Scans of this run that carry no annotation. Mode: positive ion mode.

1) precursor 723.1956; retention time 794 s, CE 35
* 705.5606:1000
* 561.2034:924
* 542.2283:701
* 381.4566:772

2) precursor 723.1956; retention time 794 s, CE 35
* 472.2303:1000

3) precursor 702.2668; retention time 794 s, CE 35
* 541.2709:364
* 540.1301:338
* 531.2621:262
* 525.2632:1000
* 498.3363:287

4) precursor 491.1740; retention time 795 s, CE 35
* 473.2098:611
* 299.1094:917
* 235.1107:712
* 149.0459:1000

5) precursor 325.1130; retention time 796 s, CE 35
* 307.0145:79
* 288.8483:1000
* 271.0795:325
* 269.2459:114
* 268.2224:408
* 258.9634:129
* 253.0108:100
* 247.0148:32
* 162.9402:307
* 144.8865:175
* 126.9952:109

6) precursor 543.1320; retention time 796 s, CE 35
* 381.1423:1000
* 363.0944:252

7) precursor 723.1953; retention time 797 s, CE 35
* 619.0112:640
* 562.2314:521
* 530.5516:1000

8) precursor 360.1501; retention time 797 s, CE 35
* 342.8584:967
* 342.1078:58
* 341.4195:139
* 324.9915:1000
* 324.1263:38
* 306.9738:91
* 288.8394:138
* 276.7689:72
* 198.1357:51
* 163.0089:36

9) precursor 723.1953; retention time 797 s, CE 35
* 705.2911:824
* 552.0995:828
* 544.2824:1000

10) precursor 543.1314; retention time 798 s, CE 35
* 381.1520:1000
* 363.0904:279

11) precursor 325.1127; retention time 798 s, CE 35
* 307.0887:89
* 288.8214:1000
* 271.0591:307
* 269.1639:220
* 268.1337:535
* 258.8349:132
* 253.0324:91
* 247.0442:39
* 162.8427:313
* 144.9057:169
* 126.9863:95

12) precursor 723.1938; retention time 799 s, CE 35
* 561.2285:706
* 304.7542:1000

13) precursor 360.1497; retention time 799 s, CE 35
* 343.0154:882
* 342.3212:263
* 341.2013:57
* 325.0254:1000
* 324.3173:278
* 306.8871:133
* 289.0328:175
* 276.9246:37
* 258.8318:40
* 198.0178:54
* 180.0284:65
* 162.9279:67
* 127.0554:40

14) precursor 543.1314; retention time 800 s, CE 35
* 381.1140:1000
* 363.0995:308

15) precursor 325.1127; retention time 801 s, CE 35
* 307.0426:52
* 288.9409:414
* 288.3395:101
* 271.0652:141
* 269.2342:244
* 268.1520:1000
* 258.9709:60
* 252.9946:49
* 212.1375:35
* 162.9301:194
* 144.9956:99
* 126.8970:53

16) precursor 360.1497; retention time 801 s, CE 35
* 342.8872:851
* 341.8271:227
* 324.9317:1000
* 324.0992:179
* 306.8074:192
* 288.9641:45
* 197.8917:38
* 179.8592:63
* 163.0798:41

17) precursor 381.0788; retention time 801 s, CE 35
* 220.0667:261
* 219.0800:1000
* 202.0782:96
* 200.9808:799

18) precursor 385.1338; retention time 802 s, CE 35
* 367.2932:69
* 325.0621:85
* 295.0810:31
* 287.9947:33
* 223.0350:34
* 205.0885:46
* 193.0089:1000
* 156.9257:66
* 146.9284:58

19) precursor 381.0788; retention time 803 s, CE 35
* 219.0152:890
* 202.0166:55
* 200.9511:1000

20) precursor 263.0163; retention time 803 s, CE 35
* 244.9790:1000
* 216.9835:163
* 206.2032:173
* 203.0972:41
* 198.9789:137
* 186.8825:39
* 184.8906:44
* 170.9990:55
* 165.0114:96
* 164.1420:39
* 148.1028:39
* 130.9262:333
* 107.1124:32

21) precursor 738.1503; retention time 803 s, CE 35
* 720.5184:237
* 575.8101:791
* 413.8838:658
* 397.4413:502
* 395.8561:303
* 395.0889:1000
* 294.2132:600
* 287.2429:308
* 276.0134:303

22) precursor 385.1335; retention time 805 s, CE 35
* 367.0807:65
* 325.0701:43
* 204.9477:35
* 192.9608:1000
* 156.9258:60
* 146.8868:99
* 129.0357:45

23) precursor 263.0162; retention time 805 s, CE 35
* 245.1785:1000
* 243.9518:77
* 243.1977:32
* 217.0654:133
* 202.9755:38
* 191.8366:30
* 185.0632:36
* 172.9455:71
* 165.0266:88
* 130.9767:194

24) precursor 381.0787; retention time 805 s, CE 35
* 220.1261:98
* 219.0208:821
* 201.9943:106
* 200.9913:1000

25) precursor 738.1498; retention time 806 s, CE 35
* 617.2186:441
* 576.0607:853
* 575.0663:479
* 557.9614:200
* 514.7352:462
* 484.9594:222
* 456.2278:1000
* 395.9464:506
* 394.8831:325
* 313.3143:332

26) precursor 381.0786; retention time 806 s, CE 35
* 363.1512:48
* 218.9562:810
* 201.0035:1000

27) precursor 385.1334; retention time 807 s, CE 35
* 367.2362:54
* 325.1379:47
* 205.0481:32
* 193.0108:1000
* 156.9378:70
* 146.9339:76
* 128.9581:45

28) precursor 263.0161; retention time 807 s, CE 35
* 247.1268:150
* 245.1040:1000
* 227.1152:103
* 217.0494:334
* 164.9269:58
* 160.8940:56
* 131.0685:235
* 118.9588:37
* 115.0826:63
* 85.0626:62

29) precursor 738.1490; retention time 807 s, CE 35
* 648.2283:427
* 623.5878:792
* 616.7072:583
* 575.0405:522
* 566.5693:585
* 485.2051:479
* 456.1971:955
* 396.3307:1000
* 305.2085:790
* 293.9703:570
* 249.7531:536

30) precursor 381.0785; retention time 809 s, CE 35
* 363.0869:84
* 219.0022:1000
* 200.9702:961

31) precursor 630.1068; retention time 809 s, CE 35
* 438.1378:689
* 437.0646:31
* 394.0768:1000

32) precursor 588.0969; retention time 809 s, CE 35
* 544.1230:48
* 426.0492:1000
* 425.4142:185
* 396.0521:197
* 395.3314:78
* 306.0348:255
* 276.1437:115
* 233.8863:36

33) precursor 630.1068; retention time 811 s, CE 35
* 438.0349:605
* 394.1096:1000

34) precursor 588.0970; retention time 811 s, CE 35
* 570.3732:31
* 569.2209:111
* 425.9808:1000
* 396.0075:136
* 394.9656:78
* 335.9973:61
* 306.0902:273
* 275.9006:71

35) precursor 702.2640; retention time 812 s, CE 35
* 684.6992:607
* 541.4547:1000
* 540.1232:608

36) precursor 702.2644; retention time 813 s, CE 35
* 665.3059:750
* 530.5008:698
* 360.3858:1000

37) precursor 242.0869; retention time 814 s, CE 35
* 225.0163:175
* 224.0576:1000
* 221.1907:75
* 213.1024:68
* 206.9057:68
* 195.9916:82
* 189.0486:104
* 145.9843:75
* 141.1063:61
* 106.9478:75
* 96.9334:140

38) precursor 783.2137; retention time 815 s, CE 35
* 611.4496:1000
* 254.8591:571

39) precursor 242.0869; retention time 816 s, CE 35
* 225.0108:221
* 224.0651:1000
* 213.9185:93
* 210.0456:79
* 206.7573:238
* 195.0651:54
* 188.8339:121
* 171.8123:54
* 170.1925:92
* 167.8176:68

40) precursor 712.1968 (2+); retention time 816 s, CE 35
* 739.2084:101
* 576.9791:62
* 540.9539:1000
* 370.0268:145

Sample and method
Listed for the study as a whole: Petroselinum crispum, blank sample
Acquired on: LTQ-FT (Thermo Fisher Scientific)
Sample: cultivar: Paramount; tissue: shoot; organism: Petroselinum crispum
Title: LC-MS analysis of parsley
Repository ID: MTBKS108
